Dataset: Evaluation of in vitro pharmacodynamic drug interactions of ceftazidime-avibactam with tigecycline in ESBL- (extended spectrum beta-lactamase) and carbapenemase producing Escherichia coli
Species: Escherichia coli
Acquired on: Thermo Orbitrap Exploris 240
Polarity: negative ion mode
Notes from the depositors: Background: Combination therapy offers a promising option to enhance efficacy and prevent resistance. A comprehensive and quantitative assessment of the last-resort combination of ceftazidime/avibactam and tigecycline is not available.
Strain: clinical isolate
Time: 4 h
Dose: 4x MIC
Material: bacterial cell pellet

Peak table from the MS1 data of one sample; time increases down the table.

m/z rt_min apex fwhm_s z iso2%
79.0302 1.53 4.1e5 4 - -
119.0364 1.53 2.6e5 6 - -
120.0205 1.53 2.4e5 3 - -
137.0358 1.53 1.8e5 6 - -
75.0088 1.53 1.6e5 21 - -
186.0423 1.53 1.1e5 13 - -
119.0252 1.53 1.1e5 7 - -
132.0205 1.53 1.1e5 10 - -
171.0314 1.53 7.2e4 5 - -
66.0098 1.54 2.1e6 3 - -
83.0584 1.54 1.9e6 3 - -
92.0255 1.54 1.7e6 5 - -
99.0201 1.54 1.4e6 3 - -
100.9993 1.54 1.1e6 4 - -
761.5334 1.54 1.1e6 5 1 13
108.0204 1.54 1.0e6 3 - -
69.0095 1.54 9.8e5 3 - -
65.9986 1.54 9.5e5 3 - -
236.0965 1.54 7.9e5 4 1 -
759.5174 1.54 5.5e5 6 1 -
83.1699 1.54 5.4e5 3 - -
185.1185 1.54 5.1e5 6 - -
117.0207 1.54 4.7e5 3 - -
83.0576 1.54 3.8e5 3 - -
93.0095 1.54 3.8e5 6 - -
85.9491 1.54 3.4e5 3 - -
147.0314 1.54 3.1e5 4 - -
115.0150 1.54 2.8e5 6 - -
82.8344 1.54 2.6e5 3 - -
94.0047 1.54 2.6e5 2 - -
98.0249 1.54 2.6e5 23 - -
97.0044 1.54 2.4e5 5 - -
771.5177 1.54 2.3e5 4 - -
159.0314 1.54 2.3e5 7 - -
295.1551 1.54 2.1e5 4 - -
743.4870 1.54 1.8e5 4 - -
138.0310 1.54 1.7e5 6 - -
135.0202 1.54 1.7e5 11 - -
355.1954 1.54 1.6e5 4 - -
141.0922 1.54 1.5e5 6 - -
64.0068 1.54 1.5e5 6 - -
174.0423 1.54 1.5e5 14 - -
178.0623 1.54 1.4e5 22 - -
74.0248 1.54 1.3e5 20 - -
829.5204 1.54 1.2e5 4 - -
801.4888 1.54 1.1e5 4 - -
123.0313 1.54 1.1e5 3 - -
271.1190 1.54 1.1e5 4 - -
185.0582 1.54 1.1e5 3 - -
747.2442 1.54 8.2e4 5 - -
389.2917 1.54 7.4e4 7 - -
719.2283 1.54 7.4e4 3 - -
79.9438 1.56 1.5e6 3 - -
255.1240 1.56 1.1e6 4 1 -
691.4551 1.56 1.1e6 4 1 -
717.4711 1.56 6.3e5 4 1 -
104.0255 1.56 5.6e5 6 - -
722.4952 1.56 4.3e5 4 - -
80.0553 1.56 4.0e5 3 - -
705.4705 1.56 3.4e5 4 1 -
707.4865 1.56 2.8e5 3 - -
341.1795 1.56 2.2e5 3 - -
121.0283 1.56 2.1e5 11 - -
279.1113 1.56 1.9e5 4 - -
85.9997 1.56 1.9e5 7 - -
135.0314 1.56 1.7e5 7 - -
230.1048 1.56 1.5e5 4 - -
787.5489 1.56 1.3e5 5 - -
85.0044 1.56 1.3e5 11 - -
240.0892 1.56 8.7e4 16 - -
127.0510 1.56 7.6e4 20 - -
200.9996 1.57 8.1e5 2 - -
665.4399 1.57 3.1e5 3 1 -
845.6573 1.57 3.0e5 3 - -
279.1603 1.57 2.7e5 4 - -
327.1638 1.57 2.1e5 3 - -
731.4868 1.57 2.0e5 4 - -
182.9888 1.57 1.2e5 15 - -
285.2074 1.57 9.7e4 12 - -
269.1396 1.58 1.6e6 2 1 -
285.1345 1.58 3.4e5 3 - -
763.5121 1.58 2.9e5 2 - -
101.0245 1.58 2.3e5 6 - -
211.1342 1.58 2.0e5 6 - -
72.9932 1.58 1.9e5 19 - -
239.9703 1.58 1.5e5 4 - -
673.4804 1.58 1.4e5 3 - -
239.1291 1.58 1.3e5 15 - -
93.0459 1.58 9.6e4 8 - -
307.1221 1.58 7.9e4 6 - -
116.9346 1.59 2.0e6 2 - -
177.0923 1.59 1.9e6 3 - -
173.1185 1.59 1.9e6 3 - -
200.0930 1.59 1.8e6 2 - -
277.1229 1.59 1.6e6 2 - -
434.7603 1.59 1.5e6 3 2 -
187.1341 1.59 1.4e6 2 - -
181.0178 1.59 1.3e6 2 - -
163.0403 1.59 1.3e6 2 - -
420.7448 1.59 1.3e6 3 2 -
